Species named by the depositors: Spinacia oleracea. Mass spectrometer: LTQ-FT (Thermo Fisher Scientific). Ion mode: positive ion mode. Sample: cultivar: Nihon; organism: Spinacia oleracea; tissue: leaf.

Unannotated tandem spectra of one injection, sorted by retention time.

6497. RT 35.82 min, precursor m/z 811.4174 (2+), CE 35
picco 308.182: 34
picco 665.826: 109
picco 666.479: 117
picco 679.716: 333
picco 680.484: 402
picco 722.618: 173
picco 723.477: 31
picco 727.967: 58
picco 736.542: 999
picco 737.418: 128
picco 788.104: 164
picco 793.555: 91
picco 994.276: 41
picco 1065.462: 97
picco 1066.486: 56
picco 1164.480: 206
picco 1165.491: 120
picco 1166.556: 39
picco 1221.422: 88
picco 1222.406: 65
picco 1223.378: 37

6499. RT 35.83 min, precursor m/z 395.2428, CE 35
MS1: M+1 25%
picco 145.177: 188
picco 147.145: 211
picco 149.176: 101
picco 161.155: 67
picco 171.188: 66
picco 185.161: 97
picco 195.224: 62
picco 199.195: 97
picco 201.219: 94
picco 203.182: 71
picco 205.124: 72
picco 213.254: 341
picco 215.262: 607
picco 225.262: 129
picco 227.256: 195
picco 231.201: 342
picco 233.251: 535
picco 241.218: 196
picco 245.214: 150
picco 249.208: 198
picco 251.239: 323
picco 257.300: 79
picco 259.251: 66
picco 267.304: 65
picco 277.268: 62
picco 283.287: 113
picco 285.212: 260
picco 293.293: 163
picco 301.266: 116
picco 311.300: 537
picco 317.191: 68
picco 323.234: 64
picco 329.190: 999
picco 341.226: 291
picco 359.073: 273
picco 377.244: 393

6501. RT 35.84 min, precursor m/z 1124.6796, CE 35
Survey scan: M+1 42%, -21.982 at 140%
picco 864.476: 37
picco 994.920: 44
picco 995.636: 67
picco 1038.609: 57
picco 1065.711: 311
picco 1066.564: 999
picco 1067.679: 82
picco 1105.886: 73
picco 1106.635: 259

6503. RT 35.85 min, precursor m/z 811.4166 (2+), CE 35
picco 308.224: 44
picco 538.195: 31
picco 665.761: 179
picco 666.471: 200
picco 679.724: 475
picco 680.429: 567
picco 681.368: 30
picco 722.426: 160
picco 723.160: 113
picco 727.611: 84
picco 736.222: 677
picco 736.969: 999
picco 779.685: 30
picco 788.086: 264
picco 789.006: 40
picco 793.147: 112
picco 793.984: 56
picco 994.284: 64
picco 995.400: 46
picco 1065.330: 106
picco 1066.373: 79
picco 1136.421: 34
picco 1164.407: 269
picco 1165.454: 235
picco 1166.467: 53
picco 1221.409: 134
picco 1222.509: 118
picco 1223.528: 37

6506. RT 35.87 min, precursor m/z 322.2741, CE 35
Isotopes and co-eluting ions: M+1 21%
picco 261.255: 57
picco 305.207: 999

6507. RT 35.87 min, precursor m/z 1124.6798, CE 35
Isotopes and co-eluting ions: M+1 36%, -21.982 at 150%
picco 864.472: 37
picco 994.519: 38
picco 995.554: 76
picco 1038.583: 79
picco 1065.656: 398
picco 1066.567: 999
picco 1067.525: 101
picco 1096.532: 35
picco 1105.547: 65
picco 1106.591: 282

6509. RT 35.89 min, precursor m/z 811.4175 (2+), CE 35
picco 308.204: 51
picco 421.189: 31
picco 538.356: 31
picco 666.075: 350
picco 666.971: 64
picco 670.963: 31
picco 679.712: 487
picco 680.463: 716
picco 681.538: 46
picco 722.665: 268
picco 723.526: 64
picco 727.880: 170
picco 736.235: 611
picco 736.950: 999
picco 780.350: 44
picco 787.790: 116
picco 788.524: 172
picco 793.218: 59
picco 793.901: 44
picco 994.436: 83
picco 995.424: 50
picco 1065.418: 146
picco 1066.359: 98
picco 1164.428: 229
picco 1165.469: 222
picco 1166.380: 75
picco 1221.583: 151
picco 1222.556: 139
picco 1223.512: 52

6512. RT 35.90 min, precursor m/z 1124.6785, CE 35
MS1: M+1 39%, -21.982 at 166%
picco 863.524: 31
picco 864.475: 38
picco 994.475: 64
picco 995.506: 82
picco 1037.498: 38
picco 1038.493: 56
picco 1065.548: 653
picco 1066.555: 999
picco 1067.482: 64
picco 1096.638: 32
picco 1105.566: 150
picco 1106.562: 246

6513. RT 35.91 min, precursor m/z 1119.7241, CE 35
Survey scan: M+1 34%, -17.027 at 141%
picco 610.781: 276
picco 615.486: 587
picco 617.796: 730
picco 977.757: 528
picco 1006.436: 999

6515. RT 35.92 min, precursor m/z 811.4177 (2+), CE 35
picco 308.139: 55
picco 456.176: 40
picco 538.261: 35
picco 611.337: 30
picco 666.172: 492
picco 671.074: 31
picco 679.713: 521
picco 680.450: 754
picco 722.643: 292
picco 723.530: 53
picco 727.517: 48
picco 728.131: 80
picco 736.246: 795
picco 736.936: 999
picco 737.928: 71
picco 788.038: 234
picco 788.925: 53
picco 792.795: 75
picco 793.647: 114
picco 794.477: 35
picco 994.396: 57
picco 995.333: 41
picco 1065.382: 162
picco 1066.401: 103
picco 1067.516: 34
picco 1164.534: 326
picco 1165.509: 261
picco 1166.450: 47
picco 1221.493: 181
picco 1222.512: 164
picco 1223.509: 41
picco 1359.574: 38

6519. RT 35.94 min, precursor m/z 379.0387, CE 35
picco 309.920: 999
picco 310.923: 845

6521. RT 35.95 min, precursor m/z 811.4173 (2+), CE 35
picco 308.221: 43
picco 665.780: 115
picco 666.472: 120
picco 680.044: 699
picco 680.954: 120
picco 722.630: 148
picco 727.646: 47
picco 736.562: 999
picco 737.445: 180
picco 788.073: 167
picco 788.948: 36
picco 793.206: 63
picco 794.058: 48
picco 994.347: 42
picco 1065.354: 80
picco 1066.399: 55
picco 1164.455: 179
picco 1165.468: 149
picco 1166.469: 48
picco 1221.458: 98
picco 1222.543: 90
picco 1223.467: 37

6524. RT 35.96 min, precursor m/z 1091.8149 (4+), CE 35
picco 339.260: 169
picco 355.109: 227
picco 447.024: 130
picco 570.343: 66
picco 691.620: 91
picco 723.945: 92
picco 747.267: 72
picco 771.327: 185
picco 930.717: 137
picco 945.499: 165
picco 971.528: 66
picco 977.428: 139
picco 1046.466: 413
picco 1047.695: 260
picco 1058.969: 739
picco 1063.512: 318
picco 1064.400: 263
picco 1074.402: 227
picco 1143.216: 484
picco 1221.119: 654
picco 1340.520: 999
picco 1362.725: 241
picco 1516.771: 157

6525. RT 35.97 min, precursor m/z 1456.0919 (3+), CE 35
picco 593.520: 584
picco 1051.521: 439
picco 1063.654: 210
picco 1130.067: 879
picco 1280.388: 999

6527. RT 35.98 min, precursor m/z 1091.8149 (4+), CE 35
picco 454.337: 324
picco 707.724: 175
picco 708.377: 289
picco 735.434: 198
picco 805.761: 141
picco 806.540: 169
picco 853.384: 251
picco 945.080: 176
picco 948.308: 289
picco 979.214: 93
picco 980.452: 77
picco 981.724: 115
picco 985.289: 93
picco 1000.765: 261
picco 1059.348: 999
picco 1063.684: 305
picco 1073.630: 383
picco 1313.323: 266
picco 1411.912: 418
picco 1747.835: 214
picco 1794.759: 100
picco 1997.573: 350

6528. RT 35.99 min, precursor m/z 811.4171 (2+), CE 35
picco 308.286: 40
picco 666.067: 216
picco 666.980: 37
picco 680.050: 609
picco 680.929: 87
picco 722.655: 196
picco 723.552: 33
picco 727.728: 51
picco 736.564: 999
picco 737.441: 145
picco 787.771: 74
picco 788.541: 87
picco 793.144: 55
picco 994.368: 50
picco 1065.413: 90
picco 1066.461: 62
picco 1164.434: 180
picco 1165.419: 145
picco 1166.484: 40
picco 1221.490: 97
picco 1222.477: 80
picco 1223.551: 32

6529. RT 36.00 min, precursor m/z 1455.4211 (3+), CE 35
picco 1011.499: 178
picco 1318.976: 529
picco 1393.157: 999
picco 1395.662: 345
picco 1694.524: 452
picco 1969.460: 897

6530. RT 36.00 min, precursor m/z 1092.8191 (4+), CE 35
picco 938.124: 52
picco 977.891: 128
picco 1010.815: 69
picco 1011.632: 51
picco 1017.877: 65
picco 1022.349: 197
picco 1048.709: 232
picco 1049.349: 55
picco 1059.020: 999
picco 1059.817: 91
picco 1072.649: 55
picco 1105.710: 305
picco 1143.250: 573
picco 1192.337: 282
picco 1221.267: 420
picco 1223.268: 68
picco 1271.900: 55
picco 1279.131: 61
picco 1280.188: 101
picco 1301.537: 104
picco 1313.726: 628
picco 1314.690: 124
picco 1336.799: 89
picco 1347.253: 65
picco 1357.206: 59
picco 1362.741: 588
picco 1364.784: 55
picco 1384.436: 62
picco 1392.923: 367
picco 1393.820: 89
picco 1400.129: 58
picco 1411.981: 225
picco 1516.483: 103
picco 1573.009: 100
picco 1608.751: 71
picco 1658.288: 122

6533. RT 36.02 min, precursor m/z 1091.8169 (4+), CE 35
picco 560.303: 510
picco 796.191: 223
picco 978.686: 803
picco 979.489: 223
picco 981.420: 191
picco 985.550: 280
picco 1008.452: 999
picco 1063.593: 175
picco 1064.438: 670
picco 1073.433: 156
picco 1737.598: 463

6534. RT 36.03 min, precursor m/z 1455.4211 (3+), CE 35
picco 938.485: 360
picco 1026.942: 758
picco 1092.005: 121
picco 1261.849: 585
picco 1362.890: 329
picco 1384.177: 999
picco 1393.536: 706
picco 1580.231: 159
picco 1600.116: 455
picco 1601.671: 201
picco 1787.557: 557
picco 1823.656: 384
picco 1998.042: 395

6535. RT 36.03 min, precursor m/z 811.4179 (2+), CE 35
picco 665.780: 95
picco 666.486: 157
picco 679.718: 322
picco 680.455: 470
picco 722.640: 203
picco 723.509: 50
picco 727.599: 65
picco 736.584: 999
picco 737.449: 151
picco 787.807: 113
picco 788.593: 89
picco 793.623: 88
picco 994.354: 47
picco 1065.388: 72
picco 1066.393: 64
picco 1164.503: 189
picco 1165.426: 164
picco 1166.509: 39
picco 1221.470: 96
picco 1222.500: 98
picco 1223.477: 31

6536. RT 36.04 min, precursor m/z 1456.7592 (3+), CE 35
picco 627.089: 142
picco 752.499: 280
picco 814.226: 104
picco 898.453: 122
picco 940.273: 372
picco 957.534: 418
picco 1037.250: 882
picco 1051.462: 85
picco 1091.267: 162
picco 1129.575: 399
picco 1150.409: 270
picco 1222.934: 95
picco 1280.222: 298
picco 1327.948: 254
picco 1335.500: 544
picco 1338.949: 493
picco 1353.971: 577
picco 1384.008: 725
picco 1392.566: 671
picco 1396.647: 182
picco 1419.606: 105
picco 1562.640: 363
picco 1564.198: 271
picco 1581.764: 310
picco 1599.703: 999
picco 1627.962: 251
picco 1649.475: 437
picco 1661.901: 94
picco 1779.735: 557
picco 1861.708: 150
picco 1922.529: 142

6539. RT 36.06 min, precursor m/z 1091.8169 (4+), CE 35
picco 497.393: 110
picco 710.046: 178
picco 767.162: 160
picco 768.726: 296
picco 864.661: 110
picco 887.404: 135
picco 900.428: 102
picco 911.480: 247
picco 920.293: 160
picco 1044.203: 193
picco 1046.283: 187
picco 1048.630: 443
picco 1063.655: 520
picco 1064.477: 138
picco 1074.263: 644
picco 1143.207: 999
picco 1221.045: 402
picco 1900.037: 119

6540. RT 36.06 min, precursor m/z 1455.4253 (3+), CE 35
picco 724.216: 226
picco 1089.322: 165
picco 1158.110: 380
picco 1256.199: 96
picco 1393.181: 187
picco 1466.777: 101
picco 1607.827: 999

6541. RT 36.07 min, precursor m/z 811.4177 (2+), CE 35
picco 665.742: 122
picco 666.435: 168
picco 680.036: 726
picco 680.921: 127
picco 722.558: 194
picco 723.479: 43
picco 727.571: 61
picco 736.547: 999
picco 737.416: 191
picco 787.846: 93
picco 788.583: 92
picco 793.064: 92
picco 994.348: 59
picco 1065.436: 103
picco 1066.464: 68
picco 1164.483: 224
picco 1165.474: 150
picco 1166.448: 38
picco 1221.436: 119
picco 1222.448: 82

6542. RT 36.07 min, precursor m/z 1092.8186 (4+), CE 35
picco 659.325: 94
picco 978.773: 104
picco 1010.578: 130
picco 1011.471: 201
picco 1022.294: 445
picco 1023.521: 81
picco 1035.524: 101
picco 1048.769: 236
picco 1049.401: 95
picco 1059.101: 999
picco 1105.571: 336
picco 1143.387: 658
picco 1192.269: 698
picco 1220.995: 222
picco 1221.806: 198
picco 1279.856: 166
picco 1301.178: 122
picco 1302.433: 143
picco 1313.726: 597
picco 1314.404: 110
picco 1319.479: 91
picco 1336.307: 79
picco 1337.215: 184
picco 1357.101: 220
picco 1362.790: 812
picco 1392.874: 479
picco 1393.526: 264
picco 1412.033: 505
picco 1466.658: 123
picco 1516.783: 77
picco 1657.930: 120
picco 1658.732: 107
picco 1675.262: 84
picco 1714.745: 91
picco 1788.190: 90
picco 1831.362: 124

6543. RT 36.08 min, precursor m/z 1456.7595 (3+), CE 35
picco 499.893: 337
picco 625.210: 315
picco 727.140: 330
picco 765.168: 451
picco 813.945: 523
picco 827.161: 144
picco 990.386: 222
picco 1034.968: 154
picco 1052.221: 191
picco 1155.675: 86
picco 1285.768: 211
picco 1289.088: 248
picco 1301.404: 291
picco 1365.874: 776
picco 1412.068: 349
picco 1416.487: 222
picco 1423.884: 488
picco 1425.275: 502
picco 1501.262: 121
picco 1571.679: 317
picco 1609.840: 999
picco 1640.069: 432
picco 1658.624: 233
picco 1694.624: 176
picco 1713.943: 363
picco 1771.027: 282
picco 1796.609: 653
picco 1921.368: 95
picco 1925.266: 130
picco 1952.893: 156

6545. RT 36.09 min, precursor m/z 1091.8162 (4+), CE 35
picco 542.494: 772
picco 574.339: 231
picco 658.134: 133
picco 717.492: 109
picco 776.294: 168
picco 820.754: 122
picco 888.542: 372
picco 928.509: 548
picco 934.515: 288
picco 980.433: 313
picco 983.894: 689
picco 988.433: 169
picco 1039.501: 121
picco 1057.630: 405
picco 1063.603: 678
picco 1064.207: 322
picco 1074.259: 182
picco 1362.982: 999

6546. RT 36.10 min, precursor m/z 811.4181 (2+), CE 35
picco 308.149: 46
picco 439.196: 36
picco 538.231: 36
picco 666.026: 289
picco 667.020: 38
picco 671.289: 32
picco 679.754: 408
picco 680.434: 755
picco 681.395: 54
picco 722.688: 315
picco 723.585: 42
picco 727.639: 85
picco 728.467: 43
picco 736.274: 563
picco 736.967: 999
picco 737.978: 37
picco 788.102: 190
picco 789.040: 48
picco 793.124: 78
picco 794.029: 75
picco 994.359: 49
picco 995.393: 67
picco 1065.380: 122
picco 1066.429: 101
picco 1136.387: 31
picco 1164.405: 256
picco 1165.456: 214
picco 1166.476: 58
picco 1221.424: 88
picco 1222.504: 118
picco 1223.486: 57
picco 1358.707: 30

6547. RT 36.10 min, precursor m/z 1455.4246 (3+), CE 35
picco 1131.171: 341
picco 1205.868: 176
picco 1207.311: 200
picco 1271.012: 198
picco 1327.655: 580
picco 1328.337: 216
picco 1334.055: 114
picco 1371.754: 105
picco 1411.806: 999
picco 1417.753: 135
picco 1427.203: 186
picco 1440.142: 179
picco 1494.233: 115
picco 1516.299: 585
picco 1593.616: 544
picco 1639.342: 442
picco 1694.129: 780
picco 1726.676: 392
picco 1790.596: 217
picco 1798.378: 320
picco 1979.398: 180

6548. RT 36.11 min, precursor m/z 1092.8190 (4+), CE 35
picco 789.100: 65
picco 891.376: 97
picco 1005.156: 78
picco 1011.536: 90
picco 1015.173: 89
picco 1016.019: 113
picco 1022.370: 373
picco 1028.129: 93
picco 1048.423: 114
picco 1049.526: 126
picco 1054.388: 118
picco 1059.050: 999
picco 1059.754: 276
picco 1072.525: 76
picco 1105.620: 360
picco 1142.933: 131
picco 1143.573: 471
picco 1156.307: 95
picco 1192.051: 184
picco 1192.801: 121
picco 1221.295: 717
picco 1223.259: 64
picco 1251.840: 110
picco 1253.793: 128
picco 1259.436: 242
picco 1280.326: 164
picco 1313.916: 998
picco 1336.604: 187
picco 1356.895: 194
picco 1362.613: 640
picco 1363.295: 496
picco 1384.656: 122
picco 1393.195: 627
picco 1394.005: 93
picco 1499.247: 67
picco 1608.674: 187

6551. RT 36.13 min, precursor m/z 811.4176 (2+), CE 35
picco 308.207: 62
picco 626.291: 32
picco 665.815: 217
picco 666.444: 184
picco 680.042: 999
picco 680.982: 130
picco 722.638: 235
picco 723.533: 45
picco 727.660: 70
picco 736.311: 719
picco 736.969: 905
picco 738.033: 41
picco 788.091: 256
picco 788.944: 66
picco 792.798: 59
picco 793.564: 88
picco 994.387: 71
picco 1065.518: 131
picco 1066.413: 89
picco 1164.435: 272
picco 1165.483: 220
picco 1166.446: 67
picco 1221.464: 141
picco 1222.448: 139
picco 1223.398: 45

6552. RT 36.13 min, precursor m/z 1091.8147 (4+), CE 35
picco 480.273: 265
picco 481.334: 297
picco 487.889: 203
picco 611.921: 327
picco 813.172: 328
picco 848.374: 371
picco 936.334: 127
picco 941.389: 172
picco 945.688: 328
picco 992.630: 264
picco 1047.670: 218
picco 1059.066: 999
picco 1063.780: 374
picco 1064.718: 464
picco 1073.560: 224
picco 1074.794: 387
picco 1313.268: 421
picco 1314.294: 402
picco 1393.800: 312
picco 1584.112: 482
picco 1789.782: 203

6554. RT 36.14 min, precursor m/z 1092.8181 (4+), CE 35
picco 938.222: 97
picco 940.590: 93
picco 1011.116: 142
picco 1022.285: 173
picco 1048.102: 149
picco 1049.065: 230
picco 1054.904: 105
picco 1059.084: 999
picco 1105.522: 539
picco 1138.408: 112
picco 1143.175: 918
picco 1143.900: 92
picco 1192.110: 255
picco 1192.880: 106
picco 1221.233: 303
picco 1221.880: 213
picco 1280.019: 168
picco 1313.898: 815
picco 1325.150: 92
picco 1333.824: 104
picco 1336.218: 167
picco 1337.091: 90
picco 1343.967: 83
picco 1353.278: 99
picco 1362.889: 745
picco 1364.257: 112
picco 1392.900: 731
picco 1393.839: 84
picco 1411.764: 240
picco 1466.578: 120
picco 1516.349: 163
picco 1572.546: 118
picco 1573.544: 102
picco 1658.336: 179
picco 1714.036: 84
picco 1715.143: 188

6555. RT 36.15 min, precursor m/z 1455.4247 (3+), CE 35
picco 1411.611: 216
picco 1438.787: 200
picco 1663.098: 999

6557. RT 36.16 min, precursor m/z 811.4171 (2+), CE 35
picco 308.329: 50
picco 666.066: 291
picco 666.960: 58
picco 671.569: 46
picco 680.008: 924
picco 680.913: 225
picco 722.579: 300
picco 723.484: 66
picco 727.627: 89
picco 728.297: 30
picco 736.266: 608
picco 736.939: 999
picco 737.882: 34
picco 780.455: 30
picco 788.053: 227
picco 788.930: 46
picco 792.717: 42
picco 793.538: 93
picco 994.425: 68
picco 995.378: 54
picco 1065.394: 125
picco 1066.425: 95
picco 1164.436: 285
picco 1165.488: 185
picco 1166.435: 72
picco 1221.523: 140
picco 1222.488: 135
picco 1223.536: 31

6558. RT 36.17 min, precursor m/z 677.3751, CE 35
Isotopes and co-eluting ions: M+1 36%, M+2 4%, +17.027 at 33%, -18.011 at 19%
picco 442.201: 999
picco 485.483: 314
picco 505.326: 750
picco 528.148: 184
picco 571.083: 469
picco 640.491: 316

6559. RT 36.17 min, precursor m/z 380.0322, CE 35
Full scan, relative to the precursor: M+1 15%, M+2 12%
picco 310.071: 112
picco 311.111: 410
picco 311.954: 999

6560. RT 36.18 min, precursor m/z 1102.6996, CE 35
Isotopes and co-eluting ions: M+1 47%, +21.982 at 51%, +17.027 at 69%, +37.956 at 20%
picco 339.180: 54
picco 391.376: 40
picco 485.338: 278
picco 486.221: 185
picco 504.242: 66
picco 505.285: 31
picco 514.233: 35
picco 536.151: 52
picco 537.198: 31
picco 598.318: 39
picco 607.133: 70
picco 608.180: 70
picco 633.383: 53
picco 647.256: 254
picco 648.236: 282
picco 665.207: 815
picco 666.302: 999
picco 746.328: 58
picco 873.936: 45
picco 875.371: 42
picco 892.271: 70
picco 971.675: 38
picco 989.483: 55
picco 1043.557: 66
picco 1044.401: 259
picco 1074.326: 76
picco 1083.705: 96
picco 1084.625: 401

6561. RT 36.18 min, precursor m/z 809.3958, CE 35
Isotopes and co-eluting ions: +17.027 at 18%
picco 378.938: 54
picco 396.148: 94
picco 418.010: 72
picco 464.019: 50
picco 481.151: 65
picco 491.333: 95
picco 492.384: 63
picco 541.415: 62
picco 549.184: 68
picco 552.349: 83
picco 575.493: 69
picco 610.244: 87
picco 625.495: 73
picco 628.366: 57
picco 632.366: 56
picco 646.657: 52
picco 656.508: 69
picco 662.312: 133
picco 664.805: 125
picco 678.795: 280
picco 679.461: 180
picco 680.220: 433
picco 681.464: 81
picco 697.342: 93
picco 698.305: 83
picco 721.591: 89
picco 735.540: 617
picco 736.464: 78
picco 745.786: 112
picco 763.195: 81
picco 764.530: 45
picco 780.387: 999
picco 781.386: 515
picco 786.943: 61
picco 790.281: 151
picco 791.265: 579
